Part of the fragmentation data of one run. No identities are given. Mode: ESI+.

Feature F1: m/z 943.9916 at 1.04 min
480.9856:11 499.8699:4 610.8605:6 627.5732:4 676.6146:5 778.8455:4 793.5516:6 827.1898:5 907.1590:4 928.0396:4 943.9927:100

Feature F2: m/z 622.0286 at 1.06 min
304.0258:6 333.9741:5 337.2069:5 392.9647:8 413.9723:6 423.8395:5 436.9784:6 447.9090:6 464.8030:5 467.8704:8 477.9870:15 485.9330:6 488.9420:5 496.1156:5 540.0018:15 540.0648:5 559.0189:6 622.0315:100

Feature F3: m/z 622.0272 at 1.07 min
255.0267:9 332.0016:6 373.2184:9 385.7768:5 389.8795:7 391.3457:11 400.9161:6 414.9314:9 416.9689:9 478.0035:8 486.0780:7 495.9996:6 529.2026:6 530.7336:7 540.0059:16 549.0809:6 600.6702:6 622.0325:100

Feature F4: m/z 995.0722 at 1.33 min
296.8673:6 351.2241:14 527.9390:13 602.6979:12 643.9893:17 701.1198:10 761.6799:10 768.6816:11 781.0419:12 787.2472:7 788.6116:19 790.0262:7 800.9861:6 817.7764:14 836.6426:16 880.8135:9 922.0086:100 923.0030:30

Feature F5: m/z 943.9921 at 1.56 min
456.8411:6 493.7516:6 517.8774:11 560.0602:6 599.4094:7 652.8360:7 661.1641:8 675.5333:10 703.2433:9 709.8976:7 715.4510:11 725.8344:6 737.1280:10 739.1800:17 744.9180:10 819.7200:7 920.1364:6 944.0035:100

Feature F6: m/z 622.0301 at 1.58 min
291.9309:8 374.7889:8 392.8181:5 393.9719:15 397.8645:5 413.9803:5 416.7147:5 463.9480:12 470.8124:5 477.9814:13 478.0084:11 494.0301:8 532.9158:5 539.9963:21 549.6936:5 558.0154:11 602.0327:5 622.0325:100

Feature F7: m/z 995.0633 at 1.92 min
355.0648:6 492.7602:5 580.7123:6 610.1208:9 622.7245:12 627.9890:8 634.9240:7 658.7892:7 674.7147:6 710.8370:13 721.5114:9 808.7693:7 821.7746:6 844.8665:13 853.9268:6 922.0048:100 923.0126:21 972.6729:7

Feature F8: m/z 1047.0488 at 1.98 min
379.0185:10 599.0876:9 678.4940:11 704.8907:9 730.8577:12 740.8549:8 810.3145:9 819.9053:10 839.1770:8 847.7902:10 880.7787:9 893.6874:13 905.7289:12 917.0941:8 922.0112:100 922.6348:9 922.9861:18 1028.8912:9

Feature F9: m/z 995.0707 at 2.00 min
260.9821:14 570.8656:12 646.7239:14 667.7108:10 723.8176:11 784.7329:11 806.8626:10 843.9105:8 894.3884:6 922.0068:100 922.1224:9 923.0018:29 924.0294:19 944.0320:11 954.7299:9

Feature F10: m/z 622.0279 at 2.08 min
252.0837:8 288.9244:8 327.8257:7 366.8830:5 377.0375:8 393.9796:11 415.9731:6 426.8985:11 455.9795:5 458.0738:7 466.8359:6 475.9933:5 476.0335:4 477.9786:16 540.9955:4 558.0086:8 559.0093:7 622.0332:100

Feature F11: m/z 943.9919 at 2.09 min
304.2512:11 394.8934:7 480.4962:8 537.8360:7 545.9742:11 596.0235:5 597.2272:8 616.8762:7 665.0761:7 690.7079:6 703.7341:7 718.5955:6 755.9229:8 760.8097:9 766.7562:11 792.7935:10 921.6406:7 944.0013:100

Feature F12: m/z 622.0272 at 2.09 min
254.0676:9 340.9123:9 366.8737:11 374.8250:13 386.0743:8 387.9348:6 395.9718:7 400.8928:10 403.1956:7 439.0811:6 469.0440:9 477.9906:7 480.9183:7 482.7849:10 539.9995:27 558.0328:9 599.1011:8 622.0229:100

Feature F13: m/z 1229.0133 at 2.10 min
237.0812:15 775.7986:12 790.8170:8 820.6441:10 866.7152:7 892.7850:5 906.1816:7 909.6519:11 971.5749:8 986.7062:7 1008.2979:6 1010.8622:7 1034.4325:6 1062.7233:7 1098.4988:6 1129.5276:8 1229.0157:100

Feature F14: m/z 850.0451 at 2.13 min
209.1169:9 418.6635:8 424.7101:5 425.9218:5 495.9908:6 555.1162:12 575.9168:6 583.8817:5 587.0389:6 601.2258:7 647.1565:8 650.7888:5 667.9437:5 689.6936:5 739.7631:6 807.9984:100 809.0269:12 815.5800:7

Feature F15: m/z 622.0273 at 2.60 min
206.9661:9 239.1001:7 337.1035:8 343.1320:8 354.7793:6 374.8521:6 393.8856:11 393.9789:9 448.2557:8 455.9825:8 475.9908:10 477.9977:10 483.0378:10 500.7848:7 544.7708:6 593.1732:7 608.7971:8 622.0280:100

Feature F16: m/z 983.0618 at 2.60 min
251.1199:11 356.0738:11 411.4705:10 490.8076:8 504.1208:6 550.8784:7 629.8615:6 649.0884:7 652.9933:8 728.6721:6 734.7134:6 762.8420:6 801.5361:6 890.7917:8 906.3615:8 920.6774:7 922.0153:100 923.0217:10

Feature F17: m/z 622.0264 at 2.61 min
280.7940:11 290.9273:7 292.9296:7 329.9650:14 344.0201:8 346.9261:9 349.9308:8 351.9566:7 351.9948:7 369.9980:7 382.0143:7 382.2709:8 475.9974:7 477.9924:8 540.0006:37 545.9827:7 559.0202:8 622.0302:100

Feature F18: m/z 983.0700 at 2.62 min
211.1323:6 309.2029:6 400.9772:6 500.9108:9 508.8107:8 568.8122:9 594.8475:7 610.7339:5 630.0336:5 674.8410:6 712.8671:6 717.9152:6 776.4538:8 778.7744:6 821.8281:7 921.9241:13 922.0099:100 923.0032:23

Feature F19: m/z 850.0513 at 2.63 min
325.0202:12 401.2383:13 506.0581:25 508.9266:11 558.4791:10 579.9362:14 581.7681:10 582.8458:16 654.7502:17 662.1530:11 662.7213:10 666.4875:14 668.7076:10 707.9609:14 763.6937:11 808.0029:100 808.1479:14 809.0140:56

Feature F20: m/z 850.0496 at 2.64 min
266.9877:11 576.2780:8 596.9788:7 606.8055:5 608.9178:7 616.7908:5 619.7510:9 624.8281:6 663.0287:6 705.1633:11 726.1403:8 736.8537:6 795.2688:6 807.9977:100 808.2463:6 808.9945:8 809.0497:6 820.5427:7

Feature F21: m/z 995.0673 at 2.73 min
351.2191:9 443.0022:11 520.0397:10 530.6652:9 635.9455:8 646.7470:9 662.9690:12 728.7506:7 737.8423:13 748.0013:8 759.8560:10 794.8411:11 818.9437:11 860.6807:9 899.4598:15 922.0051:100 923.0272:10 924.0125:11

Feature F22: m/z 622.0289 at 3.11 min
247.9387:8 332.0509:12 353.9568:8 394.9160:11 413.9668:12 414.9615:8 446.8541:10 475.9828:8 477.9930:15 487.1718:9 502.8369:7 504.8466:6 540.0292:14 543.0434:10 543.8478:13 558.0031:13 559.0034:15 622.0298:100

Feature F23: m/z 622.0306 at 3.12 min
241.9389:7 308.2246:5 353.9598:6 359.0486:10 391.9852:9 400.8687:6 415.9818:8 435.1663:7 437.4402:9 442.8492:5 451.7840:8 455.9926:8 477.9819:14 488.8729:6 533.2149:5 540.0079:23 602.0107:6 622.0283:100

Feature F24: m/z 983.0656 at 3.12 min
257.1744:6 313.9636:7 364.7129:6 406.9532:8 413.1840:7 526.9262:6 645.0114:5 658.6096:6 698.5759:7 700.6265:5 736.1118:11 737.8644:7 748.7130:6 754.1299:7 804.1337:8 922.0115:100 923.0100:36 927.0720:6

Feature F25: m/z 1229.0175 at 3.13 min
327.1846:5 514.7332:10 529.8351:6 747.9341:8 780.2121:7 818.8427:6 845.8591:5 918.7894:7 922.0298:7 943.9835:7 948.6755:8 960.3079:6 972.7322:10 978.4958:6 1059.5813:10 1078.8010:7 1183.1096:7 1229.0181:100

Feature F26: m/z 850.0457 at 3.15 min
203.0499:6 268.9679:8 271.1492:6 299.0617:9 323.9181:8 364.1095:6 379.9726:8 525.0051:6 544.0093:6 585.8250:7 633.1721:7 645.5925:7 657.4397:10 693.9946:6 727.4872:7 807.9978:100 808.9951:29 810.0029:9

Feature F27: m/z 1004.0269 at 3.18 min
237.1377:11 268.8358:15 488.8324:11 536.8843:10 628.7414:14 638.7772:14 689.9850:12 692.8873:10 706.6959:12 710.6899:13 710.8420:9 726.7397:15 790.5012:9 810.4893:11 841.7975:18 851.0001:12 943.9894:100 945.0247:35

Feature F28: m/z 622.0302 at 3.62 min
174.9990:11 283.1001:9 339.1951:8 351.9526:9 408.9675:8 411.1191:6 446.8906:7 455.8477:7 455.9836:8 466.9317:8 470.0094:6 497.0041:6 510.8297:14 536.5756:6 539.9968:15 558.0339:10 580.8329:8 622.0326:100

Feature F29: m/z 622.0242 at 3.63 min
340.9369:9 349.9787:7 363.0391:7 378.9910:9 393.9701:5 402.0440:12 416.0125:7 448.9136:6 455.9875:6 457.9818:7 470.9135:6 475.9853:13 485.6781:6 522.7684:8 540.0130:15 555.0345:6 568.9596:6 622.0283:100

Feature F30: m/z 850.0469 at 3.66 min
325.2219:6 441.1068:11 465.8685:6 469.3116:8 546.9353:7 554.9009:6 566.6495:9 642.9357:8 651.8426:7 672.1635:6 695.8068:7 706.8677:10 707.0497:6 710.3444:6 711.2107:8 721.3358:8 807.9990:100 809.0449:14

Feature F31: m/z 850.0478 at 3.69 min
348.6917:7 368.7413:7 467.1857:11 469.3236:7 531.1494:7 571.9871:13 593.9525:8 616.8685:7 631.7662:8 635.9750:16 651.9128:7 675.9835:7 690.9592:8 761.2603:7 807.9918:100 809.0061:22 809.9964:7 833.0809:7

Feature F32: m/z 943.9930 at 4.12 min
245.0301:78 253.1355:61 426.9231:78 436.2325:79 452.0471:98 453.8692:100 617.9108:84 630.9740:61 634.6329:81 636.8729:84 724.9395:99 736.1487:69 736.9117:81 746.7511:71 752.7745:62 757.8687:84 818.8381:80 867.1186:93

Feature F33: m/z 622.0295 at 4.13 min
197.0500:8 236.9242:11 319.0653:8 321.9764:10 340.0987:7 351.9531:11 353.9809:11 356.0424:9 375.0789:9 377.9351:8 418.9630:9 439.0764:8 453.0383:7 458.4379:8 519.2230:9 540.0095:28 541.5897:8 622.0239:100

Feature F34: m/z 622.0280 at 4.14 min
237.0311:12 312.8443:11 335.1445:14 375.9860:7 409.0210:10 413.9802:11 415.9684:12 422.8973:9 436.9381:10 452.7969:9 458.9515:10 461.0425:9 475.9807:9 476.0167:8 516.9698:8 540.0029:19 590.6663:12 622.0195:100

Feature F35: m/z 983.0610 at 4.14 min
257.1066:11 345.0352:9 356.0653:9 498.9654:10 556.7664:9 566.9795:10 610.9287:9 653.2839:12 672.6944:9 688.7655:10 745.9083:13 789.8568:9 808.7374:9 865.1191:11 922.0155:100 922.9845:16 923.1653:11 924.0240:17

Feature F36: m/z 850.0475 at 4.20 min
413.4147:13 435.0209:14 458.9196:8 466.7465:14 486.7408:9 520.9280:8 562.2986:8 632.8211:11 656.8934:9 659.0205:11 663.6170:11 691.4287:9 696.9774:9 726.7859:7 776.8600:9 777.7650:11 808.0057:100 808.9901:15

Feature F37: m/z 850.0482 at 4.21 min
304.9712:16 369.0729:15 391.8743:19 410.9314:16 426.9077:18 452.7975:13 489.8222:19 509.0250:13 514.6984:15 552.8843:14 575.4965:15 612.1000:13 633.0623:13 748.8496:13 807.9978:100 808.9939:13 809.0352:19 810.0024:12

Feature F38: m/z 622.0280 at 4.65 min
221.1186:15 249.0190:8 258.9349:8 270.9803:9 298.8680:9 325.1051:8 351.9631:11 362.9496:11 366.0901:8 403.8364:10 449.0364:8 471.0166:8 483.9512:14 490.8590:12 523.0004:13 539.9888:10 541.0134:13 622.0291:100

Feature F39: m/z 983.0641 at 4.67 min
394.8514:16 400.9994:12 485.2599:13 501.0070:12 525.0463:14 538.8539:11 651.6964:9 659.7823:13 767.0854:10 776.7404:13 780.7078:10 799.9599:15 817.8854:13 824.2961:15 922.0038:100 923.0181:69 923.6008:19 979.9843:11

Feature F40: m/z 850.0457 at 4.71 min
283.0258:9 392.9665:6 427.9757:7 462.8494:7 487.7575:9 524.8513:7 544.8146:10 580.3029:9 597.0530:8 605.7813:7 621.0173:7 625.9604:10 642.9534:6 722.9467:8 762.9348:7 791.1558:7 808.0002:100 808.9921:11

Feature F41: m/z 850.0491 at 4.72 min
247.1328:13 358.0574:14 376.8414:11 536.4448:10 557.0144:9 571.0312:10 586.8347:9 608.6801:11 610.9599:9 654.2368:9 664.8653:10 676.0081:11 683.0667:10 688.0298:11 726.9885:11 739.8175:9 807.9961:100 809.0125:9

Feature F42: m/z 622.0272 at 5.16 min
204.9758:8 248.9348:8 263.0974:7 270.0194:9 292.9965:10 307.1905:8 315.0730:7 376.8348:7 413.9716:11 444.9877:9 447.0485:8 466.8614:10 477.9837:16 502.1789:8 540.0180:21 558.0060:10 575.0488:8 622.0266:100

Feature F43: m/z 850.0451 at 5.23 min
245.0724:9 253.0356:8 358.9222:12 493.7709:7 546.7411:9 552.8265:8 562.8104:8 631.9100:10 640.9346:8 686.7776:9 698.5044:8 729.0543:7 738.0898:8 768.0227:8 788.9501:8 808.0002:100 808.9833:18 818.9830:7

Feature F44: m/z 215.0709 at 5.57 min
167.0737:34 184.1115:100 212.1069:25

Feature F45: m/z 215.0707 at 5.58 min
184.1190:88 190.0596:32 196.1141:100 212.1097:93

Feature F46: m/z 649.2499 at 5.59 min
169.9777:9 250.9398:7 263.0191:7 295.0526:8 331.0281:7 336.1221:100 337.1253:40 338.0587:13 339.0240:8 388.0983:8 400.4577:8 467.9760:12 511.0724:12 536.9976:10 558.0126:8 563.1769:10 565.2092:12 583.0536:7

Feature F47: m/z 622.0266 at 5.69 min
269.0652:11 307.0797:9 361.8782:12 369.6827:14 407.8062:9 413.9644:10 432.0923:9 433.2325:9 443.0221:9 455.9863:18 477.9788:15 513.1321:9 522.2962:10 540.0225:17 565.0424:11 568.9022:11 619.2189:9 622.0275:100

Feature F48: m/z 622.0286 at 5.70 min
207.0640:8 353.1543:10 356.8684:10 371.8670:9 388.0344:8 392.8784:9 393.9700:9 445.2088:7 455.9975:7 463.8882:9 467.2791:8 484.9092:9 492.3188:8 540.0052:31 540.0579:7 565.9238:7 574.1266:8 622.0311:100

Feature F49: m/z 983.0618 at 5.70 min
206.9116:11 276.1961:14 287.1115:16 341.9111:13 407.0881:11 486.8656:12 630.6302:12 657.8144:11 661.9997:13 706.7622:10 733.0682:12 798.9552:11 805.4127:12 872.0190:15 922.0082:100 922.0794:18 923.0035:20 934.0538:12

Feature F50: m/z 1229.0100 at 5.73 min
323.1429:11 335.1649:10 357.0298:11 560.8363:8 619.7609:8 625.0153:8 660.0648:8 709.5316:9 741.3768:9 806.7798:13 918.8625:9 960.0815:8 972.0765:8 972.3657:11 1009.1822:8 1062.7950:10 1094.8180:9 1229.0084:100

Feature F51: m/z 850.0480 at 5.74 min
338.9939:17 419.1359:15 477.8271:16 523.0413:12 528.1228:12 580.7725:13 582.8411:15 652.0780:18 655.9406:13 669.9366:16 684.6902:12 712.8977:13 714.3511:13 761.9058:12 778.7764:14 808.0037:100 808.9894:13 813.9688:13

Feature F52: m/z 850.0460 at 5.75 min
183.0977:9 262.9284:7 266.0243:9 316.0268:7 370.9112:8 515.2414:7 530.7696:7 589.8875:9 604.7870:10 607.9810:10 637.1054:8 644.8264:7 652.2155:7 655.1829:7 695.9924:7 773.0269:12 808.0037:100 808.9979:13

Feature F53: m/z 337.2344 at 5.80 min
228.9332:8 229.1138:4 243.0891:8 246.1205:7 256.2797:7 279.1470:9 297.1589:5 335.1227:5 337.2335:100

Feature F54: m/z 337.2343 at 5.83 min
190.0193:17 256.2627:17 256.9277:12 258.2616:12 261.1477:11 283.2632:12 288.8998:8 317.2456:11 332.1783:12 335.1967:12 337.2319:100

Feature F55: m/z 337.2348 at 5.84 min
184.8376:8 193.1173:8 207.0115:9 218.1254:5 256.2704:8 256.2902:7 262.0619:7 264.9555:6 271.1573:5 277.1555:5 279.1895:5 284.1537:5 303.2118:7 319.1124:5 321.2108:5 335.1311:9 337.2325:100

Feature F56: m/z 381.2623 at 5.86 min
250.9938:15 270.1909:7 286.0673:5 300.9143:14 342.9978:6 345.1278:6 357.2456:14 363.9824:18 364.9469:6 370.0198:12 381.2603:100

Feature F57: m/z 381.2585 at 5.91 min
171.0643:6 231.1749:8 248.0968:13 283.9350:19 296.8160:12 301.0992:11 307.0664:17 310.9901:9 321.2096:9 324.1466:10 326.1515:11 339.2138:24 345.0706:5 357.2337:12 381.2547:100

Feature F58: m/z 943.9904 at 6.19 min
240.9339:11 424.1771:14 523.1686:11 542.7715:10 617.5615:10 623.6459:10 628.8167:19 682.6346:11 683.6348:13 695.9851:10 696.5919:16 730.8427:12 742.9506:10 773.8793:14 792.8071:18 885.0726:10 919.8508:12 943.9847:100

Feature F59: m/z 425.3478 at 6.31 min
175.1170:23 176.1245:9 176.8946:8 218.9590:9 219.0254:9 261.9517:9 288.9732:10 310.1972:11 320.3020:8 354.2787:9 364.3299:8 366.1378:9 366.3013:55 367.3049:26 407.3420:9 408.3300:67 409.3298:13 425.3511:100

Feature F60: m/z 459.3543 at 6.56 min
213.0323:11 215.9208:7 237.2257:7 253.0426:9 278.8701:9 286.8460:3 304.9499:5 317.0114:12 323.0978:10 347.0984:10 383.1709:6 388.2464:7 417.1724:5 422.9759:6 459.3568:100

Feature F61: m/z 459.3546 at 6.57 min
210.9758:11 246.7754:12 260.1672:11 299.0197:15 301.8737:12 313.2067:10 315.1210:5 317.2162:16 322.2067:8 349.2280:5 349.8302:8 350.8897:16 351.8582:6 380.2024:14 415.1255:14 425.1224:14 459.3560:100

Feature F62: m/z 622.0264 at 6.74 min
267.0327:11 290.9272:10 309.9557:10 330.8765:11 337.0910:8 343.2173:10 391.9727:8 400.8883:8 412.0923:9 462.2180:9 478.8207:9 497.7930:16 517.7498:9 518.1760:11 529.2197:10 540.0051:20 619.3681:9 622.0316:100

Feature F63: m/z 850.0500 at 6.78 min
289.1536:21 421.9395:12 457.9987:14 503.1422:14 512.9222:11 536.7583:14 559.8671:19 582.6705:14 614.5582:16 618.0180:11 637.0280:17 638.8473:20 640.9043:12 690.8625:20 718.1122:11 807.9971:100 808.0907:12 809.9929:18

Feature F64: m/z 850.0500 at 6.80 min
184.0728:13 288.8142:9 362.0811:12 371.0602:11 395.1590:11 418.8778:8 452.8745:10 528.5769:8 548.0157:7 564.0844:13 586.5276:7 586.5975:10 616.2838:11 675.9764:15 677.9977:10 704.5994:7 808.0023:100 808.9993:16

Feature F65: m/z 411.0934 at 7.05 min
191.0013:10 211.0093:18 225.0401:17 226.0515:36 226.2654:9 227.0434:40 228.0354:20 228.0604:15 230.9416:11 231.0154:9 277.1911:9 285.0293:11 287.0163:12 289.1366:9 301.0583:24 302.0549:16 408.2168:10 411.0961:100

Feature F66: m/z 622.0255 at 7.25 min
215.1170:12 276.0896:15 294.9778:12 312.7614:9 350.3040:10 358.9694:13 403.2861:10 423.1718:10 426.7090:13 434.2581:11 438.8418:10 477.9977:10 490.1452:10 511.9319:10 540.0065:19 549.0810:14 559.6487:13 622.0273:100

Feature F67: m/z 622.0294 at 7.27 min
180.1512:8 182.9670:10 233.0510:9 246.9268:8 282.7603:9 285.9410:10 288.9547:11 290.0034:9 293.0168:8 295.0425:10 297.1258:9 333.0305:8 337.2720:10 379.2060:12 524.4636:9 537.2989:10 557.9994:11 622.0314:100

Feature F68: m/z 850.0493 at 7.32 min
175.1456:12 303.9751:6 399.8040:8 468.1173:7 477.1810:7 498.2398:8 540.6328:14 541.1906:6 576.5322:9 650.9977:7 651.4233:8 680.7755:7 693.9982:6 709.9085:8 713.0314:8 774.9663:7 808.0002:100 809.0110:10

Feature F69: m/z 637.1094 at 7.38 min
225.0469:24 264.1542:28 283.0449:28 285.0292:23 287.0009:30 302.0541:23 319.9113:23 386.9861:20 388.7877:31 393.7906:32 407.3603:30 415.0387:22 441.9242:27 503.0406:35 523.3085:22 552.2447:29 635.2307:24 637.1127:100

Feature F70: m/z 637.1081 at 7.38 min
227.0410:8 230.9814:8 286.0313:7 293.9859:6 300.9341:6 332.9294:12 335.2534:6 390.8518:7 407.8474:12 429.0748:8 495.3565:7 497.8220:7 509.1365:6 517.2303:12 525.0153:9 527.3289:8 604.3962:8 637.1069:100

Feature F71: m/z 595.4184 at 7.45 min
252.7999:10 254.9138:7 268.8102:9 292.9082:11 295.1541:9 308.9396:10 309.2037:100 310.2165:11 311.2608:15 352.7546:9 355.2418:9 367.8775:10 383.9764:8 418.9744:18 444.6956:7 478.0974:14 483.9976:9 593.3096:10

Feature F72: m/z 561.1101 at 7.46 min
204.9386:15 258.9319:8 300.0631:8 301.0583:9 304.2566:10 309.2029:11 327.2103:13 337.1099:11 356.0669:12 359.0450:11 371.9316:11 372.8949:8 374.0677:12 409.1725:9 411.0365:9 467.7994:9 558.4073:9 561.1097:100

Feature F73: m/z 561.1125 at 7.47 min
243.9128:11 246.9796:14 270.1406:14 288.8621:18 288.8982:12 298.3098:12 302.0706:14 314.9406:11 321.9756:10 337.0984:12 341.1014:15 356.9903:11 401.2052:12 425.8984:13 426.0577:10 531.0389:12 559.3211:12 561.1135:100

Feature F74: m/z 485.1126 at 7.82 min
207.0314:9 208.0278:7 209.0179:12 225.0449:36 226.0464:12 227.0466:25 228.0312:9 229.0168:7 268.9949:7 281.0527:8 285.0313:9 299.0620:32 300.0565:13 301.0577:40 302.0559:13 311.9568:7 365.1167:7 485.1145:100

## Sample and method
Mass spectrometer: maXis
Method: C18 reversed phase, ESI, maXis Q-TOF
Run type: blank
Dataset: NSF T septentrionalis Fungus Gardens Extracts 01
